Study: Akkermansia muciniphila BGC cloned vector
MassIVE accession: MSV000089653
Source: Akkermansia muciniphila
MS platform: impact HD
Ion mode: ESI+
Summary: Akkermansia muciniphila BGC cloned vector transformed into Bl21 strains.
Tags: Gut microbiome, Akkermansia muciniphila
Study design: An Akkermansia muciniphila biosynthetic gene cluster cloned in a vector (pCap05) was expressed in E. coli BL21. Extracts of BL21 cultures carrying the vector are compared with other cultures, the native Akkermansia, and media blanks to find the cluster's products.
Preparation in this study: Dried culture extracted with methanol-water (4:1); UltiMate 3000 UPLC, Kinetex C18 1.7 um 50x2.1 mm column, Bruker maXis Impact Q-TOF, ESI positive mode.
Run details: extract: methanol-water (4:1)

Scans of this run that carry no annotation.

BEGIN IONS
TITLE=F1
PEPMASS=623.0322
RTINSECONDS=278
289.9443 5
291.9386 4
331.9536 8
333.9489 4
351.9602 9
373.9648 4
393.9716 19
413.9762 10
415.9734 11
455.9873 17
457.9861 5
475.9940 19
477.9894 33
540.0057 87
541.0084 11
558.0159 26
559.0168 5
623.0328 100
END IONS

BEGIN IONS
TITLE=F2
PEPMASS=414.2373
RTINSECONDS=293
329.1689 6
396.2272 27
397.2352 7
414.2383 100
END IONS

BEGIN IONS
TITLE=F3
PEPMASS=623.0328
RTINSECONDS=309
289.9436 6
290.9276 4
331.9531 13
333.9464 4
351.9591 7
352.9414 4
353.9576 5
373.9653 6
393.9710 22
395.9666 4
413.9766 16
415.9721 15
455.9867 20
457.9835 8
475.9933 20
477.9906 36
540.0059 98
541.0078 12
558.0161 36
623.0324 100
END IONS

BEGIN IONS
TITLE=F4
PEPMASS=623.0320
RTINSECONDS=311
269.9331 5
287.9465 4
289.9420 5
331.9533 12
333.9511 4
351.9622 8
353.9549 4
393.9702 20
413.9764 13
415.9727 15
455.9860 19
457.9836 6
475.9933 22
477.9900 37
478.9845 4
540.0058 95
541.0090 11
558.0174 34
623.0320 100
END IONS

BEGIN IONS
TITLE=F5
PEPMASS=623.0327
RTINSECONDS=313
289.9415 5
290.9256 5
329.9592 4
331.9556 11
333.9475 4
351.9619 9
353.9568 4
373.9606 4
391.9752 4
393.9692 20
413.9764 13
415.9719 10
455.9882 16
457.9820 6
475.9944 19
477.9891 32
478.9928 4
540.0059 86
541.0083 10
558.0176 29
559.0193 4
623.0323 100
END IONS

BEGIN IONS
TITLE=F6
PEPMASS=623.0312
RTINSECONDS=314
269.9374 4
289.9430 7
291.9395 5
329.9580 5
331.9527 8
351.9593 7
352.9451 4
353.9546 6
393.9711 22
395.9661 4
413.9759 13
415.9729 13
455.9866 17
457.9852 6
475.9931 19
477.9892 37
478.9878 5
540.0063 99
541.0103 13
558.0172 33
623.0321 100
END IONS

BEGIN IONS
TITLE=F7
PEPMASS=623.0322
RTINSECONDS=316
269.9358 5
289.9444 6
290.9280 4
291.9383 5
329.9592 5
331.9530 11
333.9511 4
351.9616 7
353.9544 5
393.9691 16
395.9667 4
413.9766 14
415.9727 14
455.9880 17
457.9852 5
475.9932 19
477.9904 34
540.0047 88
541.0104 9
558.0161 28
559.0175 4
623.0322 100
END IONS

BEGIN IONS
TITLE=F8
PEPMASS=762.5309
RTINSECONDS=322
326.2691 100
327.2722 16
339.2905 11
591.5370 5
END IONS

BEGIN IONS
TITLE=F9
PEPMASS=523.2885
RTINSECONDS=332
184.0723 11
249.1868 5
341.2990 9
467.2245 7
523.2902 100
END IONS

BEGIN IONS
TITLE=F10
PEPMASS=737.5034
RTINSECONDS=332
184.0737 56
325.2752 5
563.5037 39
564.5038 16
737.5002 100
END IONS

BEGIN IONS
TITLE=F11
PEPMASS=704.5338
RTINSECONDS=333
135.1205 7
184.0739 100
185.0754 10
195.0024 7
563.5064 29
564.5110 14
565.5090 5
END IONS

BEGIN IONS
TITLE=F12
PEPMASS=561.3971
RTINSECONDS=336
559.1505 11
561.3976 100
END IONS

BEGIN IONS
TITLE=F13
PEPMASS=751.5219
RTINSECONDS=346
184.0694 5
563.5030 4
570.5383 8
577.5159 24
578.5240 20
579.5280 5
589.5798 4
694.5140 9
695.5283 4
709.5264 7
751.5199 100
END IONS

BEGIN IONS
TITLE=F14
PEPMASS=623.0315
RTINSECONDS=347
125.9923 4
269.9364 4
289.9415 5
329.9582 4
331.9541 9
351.9608 9
353.9568 5
373.9641 4
393.9710 19
395.9669 4
413.9761 12
415.9706 12
455.9869 18
457.9822 5
475.9943 18
477.9888 37
478.9806 4
540.0057 95
541.0089 11
558.0150 30
620.4431 4
623.0319 100
END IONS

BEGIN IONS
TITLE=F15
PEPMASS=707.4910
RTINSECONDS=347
85.1052 3
99.1200 3
135.1165 5
184.0741 68
185.0779 7
195.0018 5
239.2342 6
294.2793 3
563.5071 40
564.5103 17
565.5226 4
707.4925 100
END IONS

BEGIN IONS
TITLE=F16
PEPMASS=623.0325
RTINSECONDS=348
287.9491 4
289.9446 5
331.9539 10
351.9607 6
353.9530 4
393.9711 17
413.9775 13
415.9721 12
455.9873 16
457.9835 6
475.9926 19
477.9890 28
540.0064 83
541.0087 10
558.0150 25
619.4396 17
620.4427 23
621.4438 7
623.0316 100
END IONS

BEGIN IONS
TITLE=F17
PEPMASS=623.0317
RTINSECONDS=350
269.9387 5
289.9436 6
329.9589 4
331.9533 9
333.9471 4
351.9601 8
353.9572 4
373.9619 4
393.9698 17
413.9749 9
415.9713 9
455.9873 16
457.9849 5
475.9933 18
477.9893 35
478.9935 4
540.0052 85
541.0095 11
558.0150 28
619.4384 5
620.4434 7
623.0322 100
END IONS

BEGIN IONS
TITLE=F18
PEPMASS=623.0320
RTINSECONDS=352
289.9431 6
329.9594 4
331.9545 10
333.9482 4
351.9582 8
353.9558 4
373.9653 5
393.9707 19
413.9760 14
415.9722 14
455.9875 17
457.9819 5
475.9932 19
477.9879 34
478.9859 4
540.0046 88
541.0093 11
558.0151 30
623.0313 100
END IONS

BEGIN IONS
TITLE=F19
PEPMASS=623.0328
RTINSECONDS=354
287.9500 4
289.9451 5
331.9547 6
351.9599 6
393.9722 18
395.9696 4
413.9762 12
415.9707 11
455.9858 14
457.9794 5
475.9932 15
477.9889 32
540.0063 80
541.0066 9
558.0172 25
623.0317 100
END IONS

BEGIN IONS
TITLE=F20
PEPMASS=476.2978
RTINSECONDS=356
305.1717 1
418.2218 3
419.2259 1
420.2334 6
421.2403 2
473.3414 2
474.2838 23
474.3484 3
476.2986 100
END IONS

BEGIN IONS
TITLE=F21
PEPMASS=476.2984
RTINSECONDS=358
473.3447 10
474.2843 68
476.2979 100
END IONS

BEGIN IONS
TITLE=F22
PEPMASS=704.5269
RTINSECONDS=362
125.0007 3
184.0731 100
185.0768 7
195.0048 9
563.5052 37
564.5089 12
565.5138 5
END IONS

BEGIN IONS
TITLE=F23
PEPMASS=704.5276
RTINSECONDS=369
184.0732 100
185.0768 6
195.0033 11
313.2752 3
563.5042 37
564.5066 17
END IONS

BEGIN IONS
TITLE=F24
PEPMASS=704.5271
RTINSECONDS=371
125.0013 3
184.0729 100
185.0765 10
195.0029 8
563.5032 34
564.5063 16
565.5092 4
END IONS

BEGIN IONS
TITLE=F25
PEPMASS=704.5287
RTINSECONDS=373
184.0733 100
185.0776 7
195.0039 8
563.5042 33
564.5106 15
565.5090 4
END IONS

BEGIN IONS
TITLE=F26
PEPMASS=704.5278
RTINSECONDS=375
125.0003 4
135.1171 3
184.0734 100
185.0760 5
195.0028 9
563.5023 45
564.5076 17
END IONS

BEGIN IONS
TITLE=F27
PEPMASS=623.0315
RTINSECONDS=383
269.9370 4
289.9422 6
331.9541 10
351.9588 8
353.9551 4
373.9684 4
391.9741 4
393.9705 21
395.9661 5
413.9761 13
415.9706 13
455.9859 15
457.9821 5
475.9927 20
477.9887 37
540.0057 89
541.0084 10
558.0166 32
559.0182 4
623.0313 100
END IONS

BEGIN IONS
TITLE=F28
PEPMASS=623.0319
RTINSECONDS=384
269.9375 4
289.9436 5
290.9284 4
291.9387 4
329.9579 4
331.9538 10
351.9600 7
353.9558 4
393.9707 17
413.9775 12
415.9737 13
455.9878 15
457.9810 7
475.9933 19
477.9892 37
478.9889 4
540.0052 89
541.0082 10
558.0167 27
559.0215 5
623.0323 100
END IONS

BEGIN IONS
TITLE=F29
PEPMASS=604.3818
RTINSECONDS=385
465.3952 6
546.3006 4
547.3157 4
548.3193 5
601.3629 3
602.3682 53
604.3808 100
END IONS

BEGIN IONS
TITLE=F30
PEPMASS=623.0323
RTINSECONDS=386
289.9421 5
291.9398 4
329.9580 5
331.9519 13
333.9489 5
351.9601 9
353.9561 7
373.9641 5
393.9700 24
395.9660 4
413.9783 12
415.9743 15
455.9883 20
457.9814 5
475.9931 19
477.9890 42
478.9886 5
540.0062 96
541.0067 11
558.0159 31
559.0246 5
623.0319 100
END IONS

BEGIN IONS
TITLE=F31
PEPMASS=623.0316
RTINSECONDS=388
125.9921 4
291.9381 4
311.9467 4
331.9550 11
351.9601 5
353.9541 4
373.9638 4
393.9705 17
395.9663 4
413.9751 13
415.9727 11
455.9855 16
457.9828 4
475.9928 17
477.9890 30
478.9898 4
540.0059 83
541.0079 11
558.0160 27
559.0181 4
623.0324 100
END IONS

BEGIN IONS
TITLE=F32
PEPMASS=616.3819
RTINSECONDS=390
393.9619 4
540.0046 6
560.3193 7
561.3201 8
562.3301 4
616.3818 100
END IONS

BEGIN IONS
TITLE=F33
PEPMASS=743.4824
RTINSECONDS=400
95.0873 3
164.0060 6
176.9999 3
184.0738 48
195.0027 100
549.4874 18
550.4849 8
575.4989 4
603.5367 19
604.5352 8
697.5194 3
740.5314 4
740.5672 4
741.5499 3
743.4786 17
END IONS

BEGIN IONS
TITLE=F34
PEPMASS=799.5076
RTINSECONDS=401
120.9673 3
184.0713 8
195.0036 11
219.1284 5
279.1580 8
360.2104 5
407.2417 53
408.2454 12
488.2996 39
489.3013 11
663.4107 20
664.4233 3
797.5543 5
799.5098 100
END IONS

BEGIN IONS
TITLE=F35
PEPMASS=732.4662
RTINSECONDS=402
97.1020 1
184.0736 14
185.0758 1
563.5084 1
589.5549 3
590.5624 1
591.5352 3
592.5400 1
602.3284 1
674.3895 1
676.4026 5
677.4070 2
730.4512 19
732.4658 100
END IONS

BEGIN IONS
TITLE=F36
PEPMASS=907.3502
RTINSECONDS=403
886.3695 1
907.3491 100
END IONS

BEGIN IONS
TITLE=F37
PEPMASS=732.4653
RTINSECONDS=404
184.0736 82
185.0773 7
239.2380 3
563.5054 5
589.5560 17
590.5618 7
591.5362 25
592.5399 11
674.3871 4
676.4041 6
730.4502 57
732.4651 100
END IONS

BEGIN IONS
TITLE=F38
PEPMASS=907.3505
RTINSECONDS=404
194.9995 1
765.4531 1
907.3505 100
END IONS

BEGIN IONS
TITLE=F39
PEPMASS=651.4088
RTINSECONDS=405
279.1561 2
521.2736 2
593.3340 4
595.3464 4
596.3464 2
649.3936 29
651.4078 100
END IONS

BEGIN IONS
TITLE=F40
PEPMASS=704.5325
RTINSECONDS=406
71.0873 3
85.1019 4
135.1165 3
184.0733 100
185.0760 6
195.0037 18
239.2379 3
294.2776 5
563.5042 62
564.5093 21
565.5040 6
END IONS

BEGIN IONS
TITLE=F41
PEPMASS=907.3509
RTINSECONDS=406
120.9646 3
740.5673 4
765.4626 5
905.6326 3
907.3471 100
END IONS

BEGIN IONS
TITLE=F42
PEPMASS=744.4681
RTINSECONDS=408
95.0867 1
184.0734 8
195.0039 14
265.2541 1
549.4914 3
550.4904 1
571.4673 1
575.5007 1
577.5195 1
603.5387 3
604.5455 1
605.5449 1
614.3266 1
632.3381 1
688.4042 5
689.4034 2
690.4164 1
744.4664 100
END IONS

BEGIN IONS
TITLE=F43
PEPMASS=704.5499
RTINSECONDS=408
109.1015 3
125.0015 5
184.0737 100
185.0760 5
195.0027 17
239.2394 5
265.2536 4
353.2669 7
509.4575 3
563.5034 59
564.5084 26
565.5126 7
END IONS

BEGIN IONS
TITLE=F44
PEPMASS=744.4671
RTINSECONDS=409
97.1008 1
184.0734 9
195.0032 20
196.0069 1
549.4908 4
550.4973 1
571.4634 1
577.5225 1
603.5361 4
604.5438 2
605.5422 1
632.3409 1
678.4058 1
688.4039 6
689.3997 2
690.4175 2
744.4670 100
END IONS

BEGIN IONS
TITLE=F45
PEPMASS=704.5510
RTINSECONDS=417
95.0866 4
184.0737 100
185.0748 6
195.0004 19
239.2410 4
294.2812 4
308.2915 3
313.2759 3
509.4574 5
563.5037 65
564.5063 23
565.5101 9
END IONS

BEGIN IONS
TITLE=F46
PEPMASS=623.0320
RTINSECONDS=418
269.9367 4
289.9423 8
331.9527 6
351.9617 5
353.9558 5
393.9714 22
395.9675 4
413.9760 11
415.9721 13
455.9857 20
457.9829 5
475.9934 19
477.9894 38
478.9817 4
540.0065 89
541.0079 10
558.0160 30
623.0328 100
END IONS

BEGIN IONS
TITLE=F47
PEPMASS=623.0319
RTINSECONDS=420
289.9446 7
290.9254 4
291.9377 5
331.9541 9
351.9604 7
353.9577 5
393.9708 18
413.9759 11
415.9719 10
455.9881 16
457.9834 6
475.9923 17
477.9890 32
540.0057 90
541.0090 12
558.0143 31
559.0194 4
623.0311 100
END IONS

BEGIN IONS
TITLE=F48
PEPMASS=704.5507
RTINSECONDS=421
184.0738 100
195.0031 23
223.0634 26
224.0638 7
225.0430 26
285.0109 18
297.0823 7
299.0613 37
300.0624 10
301.0606 7
341.0216 8
355.0701 54
356.0713 18
357.0694 18
359.0283 36
360.0273 9
361.0263 6
371.1011 14
373.0933 8
429.0907 12
563.5060 62
564.5065 28
END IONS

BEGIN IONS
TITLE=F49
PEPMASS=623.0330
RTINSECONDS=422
291.9383 5
331.9549 12
351.9604 8
353.9561 4
393.9702 20
413.9775 8
415.9716 12
455.9866 17
457.9827 7
475.9918 18
477.9879 31
540.0067 89
541.0063 10
558.0148 33
623.0327 100
END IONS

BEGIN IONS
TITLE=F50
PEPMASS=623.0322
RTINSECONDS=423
289.9431 4
331.9534 10
333.9486 4
351.9614 7
353.9547 4
373.9666 4
393.9698 18
413.9768 10
415.9722 11
455.9868 14
457.9844 5
475.9942 22
477.9883 36
540.0056 84
541.0098 9
558.0174 29
623.0325 100
END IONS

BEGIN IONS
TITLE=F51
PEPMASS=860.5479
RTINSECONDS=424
283.0226 5
774.3494 4
805.4897 4
858.5359 63
860.5482 100
END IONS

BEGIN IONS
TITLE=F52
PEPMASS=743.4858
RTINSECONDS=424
111.1171 4
164.0078 3
184.0731 36
195.0030 100
196.0066 4
549.4873 20
550.4913 8
551.4962 4
571.4725 7
575.5038 4
603.5382 9
697.5112 4
743.4875 12
END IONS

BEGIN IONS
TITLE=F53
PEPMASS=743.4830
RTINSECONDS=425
164.0080 4
184.0741 37
195.0028 100
549.4871 15
550.4896 5
571.4651 5
603.5353 10
604.5382 4
697.5194 3
740.5507 3
743.4869 15
END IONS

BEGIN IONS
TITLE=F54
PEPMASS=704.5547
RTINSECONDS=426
81.0708 4
95.0862 4
109.1022 6
184.0740 100
185.0768 5
195.0026 24
223.0622 4
239.2403 4
294.2806 5
355.0685 5
356.0709 4
381.3002 4
509.4536 5
563.5062 73
564.5039 21
564.5383 16
565.5168 9
END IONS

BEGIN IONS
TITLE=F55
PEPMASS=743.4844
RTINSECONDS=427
164.0063 5
176.9933 4
184.0732 36
185.0787 3
195.0031 100
549.4886 19
550.4938 5
551.4919 3
571.4716 6
575.5000 4
603.5364 6
604.5428 4
697.5143 4
740.5445 4
743.4838 14
END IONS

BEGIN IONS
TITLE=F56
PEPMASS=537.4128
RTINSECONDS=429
255.1606 12
256.2643 2
535.3231 5
535.4025 2
537.4130 100
END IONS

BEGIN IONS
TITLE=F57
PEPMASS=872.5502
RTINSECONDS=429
816.4905 3
872.5493 100
END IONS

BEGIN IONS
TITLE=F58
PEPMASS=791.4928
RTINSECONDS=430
198.9743 1
661.3575 1
735.4290 5
736.4265 2
791.4923 100
END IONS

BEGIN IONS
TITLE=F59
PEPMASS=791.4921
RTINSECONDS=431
198.9741 1
661.3602 1
735.4293 5
736.4318 2
791.4918 100
END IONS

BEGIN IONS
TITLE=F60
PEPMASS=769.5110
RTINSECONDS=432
184.0736 9
195.0033 100
259.0970 10
269.0821 15
287.0924 19
289.1071 16
305.0964 9
315.0857 24
333.0981 57
334.0984 12
343.1523 13
351.1081 31
361.0937 15
371.1492 25
379.1033 39
389.1584 35
435.1659 16
445.2231 31
463.2346 14
577.5229 18
599.4911 10
766.4676 8
END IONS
